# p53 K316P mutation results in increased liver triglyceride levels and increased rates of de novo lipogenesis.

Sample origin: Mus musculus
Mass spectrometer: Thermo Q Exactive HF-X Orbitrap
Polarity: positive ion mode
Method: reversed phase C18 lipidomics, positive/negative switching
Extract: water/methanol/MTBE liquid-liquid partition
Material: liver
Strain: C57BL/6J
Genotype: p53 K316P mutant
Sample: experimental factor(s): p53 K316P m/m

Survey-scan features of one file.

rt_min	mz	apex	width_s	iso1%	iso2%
0.34	760.5837	5.0e5	10	45	11
1.11	365.1057	3.2e6	5	12	-
1.11	527.1590	2.0e6	5	-	-
1.11	296.2949	5.9e5	8	-	-
1.11	689.2117	4.9e5	5	-	-
1.14	462.2675	1.0e7	7	29	-
1.14	307.0439	9.2e6	4	-	-
1.14	258.1103	8.0e6	8	8	-
1.14	480.2782	6.2e6	7	30	-
1.14	250.0936	3.2e6	4	-	-
1.14	248.1493	2.4e6	7	-	-
1.14	496.2730	1.8e6	7	32	-
1.14	498.2890	1.4e6	7	37	-
1.14	533.3257	1.1e6	7	-	-
1.14	478.2625	1.1e6	7	26	-
1.14	261.1444	1.0e6	5	-	-
1.14	304.1755	9.5e5	8	-	-
1.14	230.0959	9.5e5	7	-	-
1.14	560.2634	7.5e5	7	-	-
1.14	440.1391	7.3e5	5	-	-
1.14	516.2994	6.8e5	7	-	-
1.14	460.2517	6.7e5	7	-	-
1.14	381.0796	5.9e5	7	-	-
1.14	332.9564	5.8e5	6	-	-
1.14	458.3633	5.8e5	11	-	-
1.14	290.1597	5.6e5	7	-	-
1.14	514.2839	4.7e5	7	-	-
1.14	543.1328	4.3e5	5	-	-
1.14	262.1651	4.3e5	4	-	-
1.16	204.1233	8.5e6	8	9	-
1.16	538.2814	2.3e6	6	31	-
1.16	554.2554	2.3e6	7	31	-
1.16	456.1130	1.6e6	7	-	-
1.16	280.0917	1.6e6	6	-	-
1.16	576.2377	1.4e6	7	-	-
1.16	209.1262	1.3e6	5	-	-
1.16	232.1545	1.2e6	8	-	-
1.16	460.3789	8.8e5	8	-	-
1.16	218.1389	7.2e5	7	-	-
1.16	261.1312	6.1e5	8	-	-
1.16	520.2706	6.1e5	9	-	-
1.16	219.0267	6.1e5	6	-	-
1.16	536.2657	4.7e5	6	-	-
1.16	240.1019	4.1e5	7	-	-
1.16	305.1572	3.9e5	7	-	-
1.18	296.0661	3.2e6	8	-	-
1.18	430.3683	1.1e6	8	34	-
1.18	282.1104	9.7e5	7	-	-
1.18	225.1001	7.2e5	10	-	-
1.18	432.3841	6.7e5	10	-	-
1.18	592.2112	6.2e5	7	-	-
1.18	201.9338	5.6e5	11	-	-
1.18	337.2098	5.3e5	5	-	-
1.18	351.2247	5.1e5	7	-	-
1.18	277.1051	5.1e5	5	-	-
1.18	409.1841	4.9e5	5	-	-
1.18	353.1840	4.8e5	8	-	-
1.18	365.1577	4.5e5	5	-	-
1.18	260.1858	3.9e5	15	-	-
1.21	210.1102	7.4e5	10	-	-
1.21	264.0997	4.4e5	8	-	-
1.21	276.1921	4.0e5	12	-	-
1.23	464.2840	2.0e6	11	30	-
1.23	444.3837	1.2e6	7	-	-
1.23	446.3996	1.1e6	8	34	-
1.23	209.2014	8.5e5	8	-	-
1.23	398.1941	6.3e5	12	-	-
1.23	321.1311	6.1e5	14	-	-
1.23	553.3260	5.8e5	12	-	-
1.23	521.2993	5.3e5	12	-	-
1.23	509.2996	4.9e5	11	-	-
1.23	400.2097	4.6e5	9	-	-
1.23	382.2201	3.9e5	17	-	-
1.25	366.2044	8.2e6	13	17	6
1.25	537.3308	2.9e6	12	35	-
1.25	617.3219	2.3e6	13	34	-
1.25	384.2149	2.2e6	12	19	-
1.25	380.1834	1.6e6	13	21	-
1.25	521.3565	1.4e6	19	26	-
1.25	523.3154	1.3e6	11	31	-
1.25	368.2399	1.3e6	17	-	-
1.25	535.3153	1.2e6	11	27	-
1.25	549.3309	1.1e6	12	46	-
1.25	581.3568	8.0e5	13	-	-
1.25	536.3473	7.8e5	9	50	-
1.25	337.1049	7.7e5	9	-	-
1.25	564.3422	7.2e5	12	-	-
1.25	507.3407	6.3e5	15	37	-
1.25	567.3410	6.2e5	12	-	-
1.25	578.3573	6.0e5	8	-	-
1.25	555.3407	5.7e5	11	-	-
1.25	579.3397	5.7e5	9	35	-
1.25	479.2887	5.7e5	12	-	-
1.25	569.3570	5.5e5	13	-	-
1.25	305.2223	5.2e5	23	-	-
1.25	381.2152	5.0e5	13	-	-
1.25	575.3458	5.0e5	9	-	-
1.25	393.2148	5.0e5	13	-	-
1.25	288.2169	4.4e5	12	-	-
1.25	396.1786	4.4e5	11	-	-
1.25	593.3560	4.2e5	13	-	-
1.25	379.1994	4.1e5	8	-	-
1.25	341.2433	4.0e5	22	-	-
1.25	520.3735	3.9e5	12	-	-
1.27	368.2200	8.1e6	13	21	-
1.27	382.1992	2.9e6	13	25	-
1.27	346.2527	2.1e6	13	-	-
1.27	364.1887	2.0e6	13	-	-
1.27	307.2379	1.6e6	14	21	-
1.27	551.3467	1.2e6	16	-	-
1.27	525.3308	1.1e6	11	35	-
1.27	493.3047	1.1e6	13	33	-
1.27	563.3460	8.3e5	16	-	-
1.27	381.2514	6.8e5	15	-	-
1.27	608.5361	5.0e5	23	-	-
1.27	347.2214	4.6e5	9	-	-
1.27	534.3308	4.6e5	16	-	-
1.27	481.3037	4.5e5	14	-	-
1.27	421.1923	4.4e5	11	-	-
1.27	548.3465	4.3e5	14	-	-
1.27	595.3721	4.2e5	11	-	-
1.27	547.3145	4.1e5	11	-	-
1.27	693.4450	3.9e5	12	-	-
1.30	395.2308	2.8e6	12	25	-
1.30	539.3466	2.0e6	13	35	-
1.30	507.3203	1.9e6	16	33	-
1.30	505.3050	1.3e6	14	28	-
1.30	346.1780	1.0e6	13	26	-
1.30	322.1780	7.3e5	13	-	-
1.30	491.2888	5.7e5	16	-	-
1.30	360.2685	5.3e5	18	-	-
1.30	583.3723	4.7e5	8	-	-
1.30	577.3618	4.3e5	14	-	-
1.30	511.3149	4.3e5	12	-	-
1.30	362.1728	3.9e5	12	-	-
1.32	521.3352	3.1e6	18	-	-
1.32	565.3617	1.0e6	17	26	-
1.32	495.3196	9.2e5	16	-	-
1.32	324.2156	6.0e5	16	-	-
1.32	386.2307	5.1e5	11	-	-
1.34	348.1937	5.1e6	13	19	7
1.34	370.2564	5.7e5	14	-	-
1.34	223.1692	4.3e5	14	-	-
1.36	370.2357	3.3e6	12	19	-
1.36	519.3199	2.4e6	14	29	-
1.36	324.1936	1.6e6	13	15	-
1.36	326.2091	1.1e6	10	-	-
1.36	553.3615	9.2e5	12	-	-
1.36	509.3567	7.7e5	17	35	-
1.36	535.3509	6.8e5	18	-	-
1.36	505.3405	6.6e5	22	-	-
1.36	414.2155	6.2e5	6	-	-
1.36	567.3773	5.6e5	13	-	-
1.36	352.1886	4.1e5	10	-	-
1.36	495.3411	4.0e5	19	-	-
1.36	278.1517	4.0e5	9	-	-
1.38	350.2094	7.9e6	17	22	7
1.38	379.2568	2.1e6	16	27	-
1.38	366.2245	1.9e6	18	18	-
1.38	522.3384	1.1e6	18	-	-
1.38	330.2039	1.0e6	16	22	-
1.38	537.3878	9.9e5	23	-	-
1.38	364.2090	8.2e5	20	-	-
1.38	262.1779	7.5e5	11	-	-
1.38	519.3409	5.5e5	18	-	-
1.38	533.3352	4.9e5	21	-	-
1.38	273.1850	4.5e5	18	-	-
1.38	354.2226	4.2e5	24	-	-
1.38	346.1989	4.2e5	14	-	-
1.38	552.3487	4.0e5	13	-	-
1.38	328.2482	3.9e5	20	-	-
1.38	565.3834	3.9e5	19	-	-
1.38	365.1924	3.8e5	16	-	-
1.40	352.2457	1.0e7	17	22	-
1.40	350.2299	7.8e6	20	20	88
1.40	332.2195	6.2e6	19	20	-
1.40	308.2202	3.9e6	14	19	-
1.40	293.2110	3.0e6	19	19	-
1.40	348.2138	1.9e6	17	18	-
1.40	523.3723	1.6e6	19	32	-
1.40	291.1955	1.2e6	18	-	-
1.40	469.1625	1.1e6	14	25	-
1.40	264.1935	8.0e5	14	-	-
1.40	436.3173	6.6e5	11	-	-
1.40	326.2315	6.6e5	17	-	-
1.40	624.5311	4.8e5	15	-	-
1.40	240.1957	4.2e5	14	-	-
1.40	249.1849	3.9e5	26	-	-
1.40	553.3832	3.9e5	11	-	-
1.42	354.2615	6.6e6	14	28	-
1.42	310.2365	4.3e6	15	18	-
1.42	275.2006	2.1e6	31	21	-
1.42	479.3454	1.3e6	19	26	-
1.42	549.3875	1.2e6	26	-	-
1.42	306.2042	1.1e6	19	-	-
1.42	547.3718	6.3e5	15	-	-
1.42	503.3226	5.7e5	21	-	-
1.42	336.2144	4.2e5	19	-	-
1.42	475.3144	4.1e5	18	-	-
1.44	481.3640	9.4e5	28	-	-
1.44	489.3312	8.8e5	23	47	51
1.44	465.3300	5.7e5	15	-	-
1.44	471.3791	4.0e5	23	-	-
1.44	224.2009	3.9e5	12	-	-
1.47	477.3808	2.9e6	13	32	-
1.47	506.3648	1.3e6	26	-	-
1.47	509.3353	1.2e6	20	46	-
1.47	329.1672	1.1e6	5	-	-
1.47	517.3362	7.7e5	15	-	-
1.47	477.3301	7.4e5	23	35	-
1.47	330.2638	6.6e5	15	-	-
1.47	551.4032	6.0e5	20	35	-
1.47	320.2197	5.3e5	22	-	-
1.47	226.2164	4.7e5	19	-	-
1.47	439.3532	4.7e5	20	-	-
1.47	495.3796	4.5e5	30	-	-
1.47	515.3205	4.5e5	13	-	-
1.47	501.3895	4.2e5	14	-	-
1.49	334.2351	1.7e7	25	21	-
1.49	376.2594	5.3e6	13	21	-
1.49	295.2267	4.2e6	16	24	-
1.49	493.3608	2.7e6	21	-	-
1.49	483.3794	1.2e6	29	-	-
1.49	463.3655	1.2e6	13	29	41
1.49	274.2166	5.5e5	13	-	-
1.49	332.2794	5.1e5	15	-	-
1.49	550.3905	4.8e5	21	-	-
1.49	263.0815	4.6e5	9	-	-
1.51	523.3508	1.9e6	29	47	-
1.51	276.2322	1.9e6	19	26	-
1.51	491.3455	1.6e6	27	36	-
1.51	319.2744	1.3e6	8	-	-
1.51	308.1986	7.8e5	19	-	-
1.51	504.3488	7.0e5	25	-	-
1.51	488.3002	5.4e5	14	40	-
1.51	368.2790	4.7e5	15	-	-
1.51	399.3583	3.9e5	25	-	-
1.53	437.1934	1.3e7	15	28	4
1.53	505.3611	4.1e6	28	-	-
1.53	291.2429	3.0e6	10	23	-
1.53	312.2531	2.7e6	21	20	-
1.53	432.2379	2.7e6	14	28	-
1.53	516.3322	2.0e6	14	-	-
1.53	502.3161	1.7e6	14	-	-
1.53	474.2850	1.3e6	13	-	-
1.53	459.2487	1.1e6	14	43	-
1.53	281.1383	1.1e6	13	-	-
1.53	514.3162	1.1e6	14	-	-
1.53	322.2355	8.1e5	19	-	-
1.53	750.4548	3.8e5	12	-	-
1.55	507.3771	5.6e6	24	34	-
1.55	519.3771	1.4e6	33	-	-
1.55	293.2287	1.2e6	24	-	-
1.55	460.2694	8.8e5	13	28	-
1.55	324.2513	7.0e5	15	-	-
1.57	235.2056	1.4e6	21	21	-
1.57	241.1949	4.1e5	33	-	-
1.59	503.3455	2.2e6	27	-	-
1.59	306.1828	1.6e6	15	21	-
1.59	289.2273	1.5e6	13	23	-
1.59	535.3718	8.0e5	28	-	-
1.59	497.3950	6.4e5	28	37	-
1.59	440.3373	5.5e5	24	-	-
1.59	480.3296	4.7e5	23	-	-
1.59	318.2616	4.7e5	19	-	-
1.59	425.1489	4.7e5	14	-	-
1.59	426.3209	3.9e5	26	-	-
1.61	292.2252	6.9e6	21	-	-
1.61	252.2321	4.6e6	18	19	-
1.61	259.2056	1.2e6	36	-	-
1.61	217.1951	9.5e5	23	-	-
1.61	388.1962	7.2e5	15	-	-
1.61	469.3646	5.1e5	24	-	-
1.61	314.2089	4.2e5	18	-	-
1.63	268.2271	9.3e6	15	19	2
1.63	298.2739	6.9e6	17	20	-
1.63	251.2005	5.5e6	15	18	-
1.63	521.3931	1.4e6	24	29	-
1.63	506.3449	6.5e5	25	-	-
1.63	382.2949	5.9e5	15	-	-
1.63	520.3803	4.9e5	28	-	-
1.66	290.2089	1.4e7	15	18	-
1.66	354.2406	2.4e6	18	21	9
1.66	233.1899	1.3e6	19	16	-
1.66	491.3827	8.1e5	25	-	-
1.66	299.2581	7.8e5	19	-	-
1.66	432.3473	6.2e5	23	-	-
1.66	435.3578	5.7e5	28	-	-
1.66	414.3730	5.0e5	16	-	-
1.66	509.3953	4.7e5	25	-	-
1.66	484.3827	4.5e5	34	-	-
1.66	215.1794	4.5e5	21	-	-
1.66	369.3476	4.3e5	21	-	-
1.68	387.1930	3.8e6	15	-	-
1.68	314.2687	2.1e6	21	19	-
1.68	223.2056	1.3e6	15	-	-
1.68	331.1304	1.3e6	14	20	-
1.68	320.2771	1.1e6	22	-	-
1.68	329.2197	1.0e6	17	19	-
1.68	247.2056	7.4e5	31	-	-
1.68	494.3645	7.3e5	23	-	-
1.68	409.1748	6.4e5	16	-	-
1.68	512.4156	5.4e5	44	-	-
1.68	660.4917	4.4e5	20	-	-
1.68	493.3993	4.0e5	26	-	-
1.70	322.2926	1.4e6	16	-	-
1.70	253.2524	1.1e6	16	22	22
1.70	453.3685	1.1e6	21	37	-
1.70	311.2578	5.0e5	22	-	-
1.72	254.2479	1.2e6	24	22	-
1.72	533.3930	8.1e5	30	39	-
1.72	477.3665	5.3e5	26	36	-
1.72	274.2352	5.2e5	16	-	-
1.72	463.3511	4.1e5	41	-	-
1.72	518.3648	4.0e5	52	-	-
1.74	316.2844	1.6e6	17	22	-
1.74	281.2474	1.3e6	16	-	-
1.74	306.2403	1.3e6	18	-	-
1.74	341.3052	9.6e5	17	-	-
1.74	494.3454	8.9e5	25	37	-
1.74	205.1951	7.6e5	17	-	-
1.74	535.4087	7.1e5	27	41	-
1.76	278.2479	8.1e6	20	21	-
1.76	467.3844	2.2e6	23	43	-
1.76	485.3949	1.2e6	24	38	-
1.76	447.3195	7.1e5	23	29	-
1.76	646.4765	5.9e5	26	-	-
1.76	231.2107	5.6e5	30	-	-
1.76	369.1825	5.4e5	14	-	-
1.76	221.1172	5.2e5	16	-	-
1.76	305.2586	4.4e5	20	-	-
1.76	479.2615	4.4e5	18	-	-
1.76	370.2120	4.2e5	16	-	-
1.78	230.2478	1.6e6	14	14	-
1.78	364.2459	1.5e6	19	-	-
1.78	300.2511	7.0e5	22	27	-
1.78	237.2213	4.8e5	17	-	-
1.80	316.2248	1.3e7	20	19	-
1.80	294.2427	1.2e7	22	19	-
1.80	277.2163	1.0e7	35	17	-
1.80	265.2163	1.5e6	19	-	-
1.80	508.3612	1.3e6	27	-	-
1.80	249.2213	1.3e6	26	22	-
1.80	266.2479	1.3e6	19	21	-
1.80	270.2427	1.2e6	26	23	-
1.80	332.1986	9.9e5	22	21	-
1.80	304.2996	6.8e5	11	-	-
1.80	433.3788	6.6e5	30	36	-
1.80	463.3894	4.4e5	30	-	-
1.82	282.2428	2.6e6	16	19	-
1.82	449.3735	1.2e6	34	-	-
1.82	370.2951	7.1e5	14	30	-
1.82	218.6933	4.7e5	14	-	-
1.82	366.2619	4.0e5	19	-	-
1.84	304.2247	3.8e6	16	18	-
1.84	587.4776	6.4e5	25	29	-
1.86	517.3613	1.1e6	49	-	-
1.86	627.4711	7.6e5	23	39	-
1.86	481.4004	7.0e5	28	-	-
1.86	399.1931	5.7e5	14	-	-
1.86	477.3094	4.0e5	29	-	-
1.89	343.1306	4.2e5	16	-	-
1.91	454.3528	1.4e6	24	31	-
1.91	531.3772	7.7e5	58	-	-
1.91	428.3891	7.4e5	10	-	-
1.91	676.2344	6.7e5	18	44	-
1.93	616.1770	4.6e6	19	40	8
1.93	461.3352	1.8e6	36	30	-
1.93	365.2496	4.0e5	18	-	-
1.95	336.2302	3.0e6	28	20	7
1.95	304.2822	1.9e6	25	25	-
1.95	617.5227	9.1e5	13	-	-
1.95	396.3114	7.2e5	13	-	-
1.95	595.5403	4.2e5	24	-	-
1.95	478.3502	3.9e5	31	-	-
1.97	263.2370	1.7e7	26	-	-
1.97	482.3843	7.1e5	26	-	-
1.97	286.2718	6.3e5	25	-	-
1.97	545.3930	4.7e5	41	-	-
1.97	397.2013	4.4e5	14	-	-
1.97	677.4720	4.1e5	37	-	-
1.99	245.2264	8.2e6	26	19	3
1.99	395.3636	5.7e5	32	-	-
1.99	298.3468	5.2e5	28	-	-
1.99	210.1853	4.1e5	21	-	-
1.99	437.3742	3.9e5	19	-	-
2.01	468.3687	3.0e6	24	28	-
2.01	542.3246	1.5e6	17	36	-
2.01	219.2109	8.1e5	22	-	-
2.01	284.2583	4.9e5	20	-	-
2.01	575.5148	4.5e5	14	-	-
2.01	224.2009	4.0e5	21	-	-
2.03	251.2369	1.8e7	20	20	2
2.03	302.2666	1.1e7	22	22	-
2.03	334.2143	1.1e7	27	-	-
2.03	339.2894	5.0e6	20	-	-
2.03	616.5107	1.1e6	21	-	-
2.03	223.1692	4.4e5	23	-	-
2.03	446.3267	4.2e5	14	-	-
2.03	495.4159	4.1e5	25	-	-
